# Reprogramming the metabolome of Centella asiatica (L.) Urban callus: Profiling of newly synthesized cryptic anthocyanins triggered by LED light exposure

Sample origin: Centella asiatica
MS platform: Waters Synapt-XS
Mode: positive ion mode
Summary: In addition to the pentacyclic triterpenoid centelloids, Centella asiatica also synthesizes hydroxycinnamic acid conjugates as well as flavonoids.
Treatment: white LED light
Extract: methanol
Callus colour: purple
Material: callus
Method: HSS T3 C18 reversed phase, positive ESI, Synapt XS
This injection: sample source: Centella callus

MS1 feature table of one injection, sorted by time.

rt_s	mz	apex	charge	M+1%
878	229.169	2.2e2	-	-
878	710.557	2.0e2	-	-
879	280.121	3.6e2	-	-
879	599.564	3.0e2	-	-
879	687.566	2.2e2	1	55
879	281.271	2.1e2	-	-
880	174.144	3.5e2	-	-
880	319.255	2.3e2	-	-
880	327.105	4.3e2	-	-
880	599.559	3.3e2	-	-
880	207.145	2.5e2	-	-
880	600.566	2.5e2	-	-
880	283.288	2.5e2	-	-
880	267.293	2.2e2	-	-
880	224.149	2.0e2	-	-
880	225.152	2.0e2	-	-
881	704.583	2.5e2	-	-
881	174.148	2.3e2	-	-
881	677.437	2.1e2	1	37
881	281.275	2.8e2	-	-
881	337.267	2.3e2	-	-
881	711.566	2.2e2	1	44
881	576.558	4.9e2	1	30
881	217.124	2.2e2	-	-
881	242.305	2.7e2	-	-
881	230.161	2.5e2	-	-
881	360.273	2.0e2	-	-
882	283.285	2.2e2	-	-
882	297.266	2.4e2	-	-
882	687.552	2.3e2	-	-
883	733.554	2.3e2	-	-
883	224.152	2.2e2	-	-
883	242.309	2.7e2	-	-
883	267.289	2.0e2	-	-
884	704.581	2.8e2	-	-
884	301.098	2.2e2	-	-
884	281.272	2.8e2	-	-
885	293.238	3.8e2	-	-
885	733.542	2.9e2	-	-
885	297.271	2.8e2	-	-
886	454.334	4.7e2	1	28
886	311.252	2.0e2	-	-
886	319.253	3.9e2	-	-
886	225.157	2.5e2	-	-
886	704.603	2.1e2	-	-
886	267.292	2.0e2	-	-
886	496.382	2.9e2	-	-
886	224.150	2.4e2	-	-
887	733.557	2.4e2	-	-
888	229.162	4.4e2	-	-
888	297.266	2.9e2	-	-
888	360.276	2.5e2	-	-
888	704.567	2.0e2	-	-
888	426.315	2.6e2	-	-
888	166.113	4.1e2	-	-
888	225.153	3.0e2	-	-
888	470.352	2.9e2	-	-
888	448.366	2.0e2	-	-
888	194.137	2.0e2	-	-
888	711.537	2.2e2	-	-
889	301.097	2.4e2	-	-
889	281.272	2.3e2	-	-
889	230.159	2.2e2	-	-
889	733.547	3.8e2	-	-
889	224.151	2.3e2	-	-
889	710.564	2.0e2	-	-
890	704.598	2.2e2	-	-
890	337.265	2.1e2	-	-
890	711.553	2.6e2	1	46
890	280.126	3.1e2	-	-
890	279.258	2.7e2	-	-
890	230.163	2.7e2	-	-
890	480.350	2.5e2	1	24
891	224.146	2.1e2	-	-
891	599.555	3.5e2	-	-
891	710.546	2.6e2	-	-
891	199.198	2.1e2	-	-
891	728.586	2.0e2	-	-
892	335.245	2.5e2	-	-
892	207.144	2.3e2	-	-
892	710.528	2.7e2	-	-
893	711.542	2.0e2	-	-
893	235.191	6.9e2	-	-
893	297.267	2.0e2	-	-
894	217.125	2.4e2	-	-
894	710.559	2.3e2	-	-
894	283.290	2.1e2	-	-
894	704.580	2.8e2	-	-
894	171.165	4.6e2	-	-
894	319.249	2.5e2	-	-
894	704.591	2.3e2	-	-
895	187.143	3.4e2	-	-
895	355.319	3.0e2	-	-
895	248.192	6.0e2	-	-
895	539.365	4.2e2	1	47
895	711.575	2.6e2	1	33
895	539.375	4.0e2	-	-
895	576.572	3.2e2	1	47
895	355.312	2.0e2	-	-
895	342.130	2.9e2	-	-
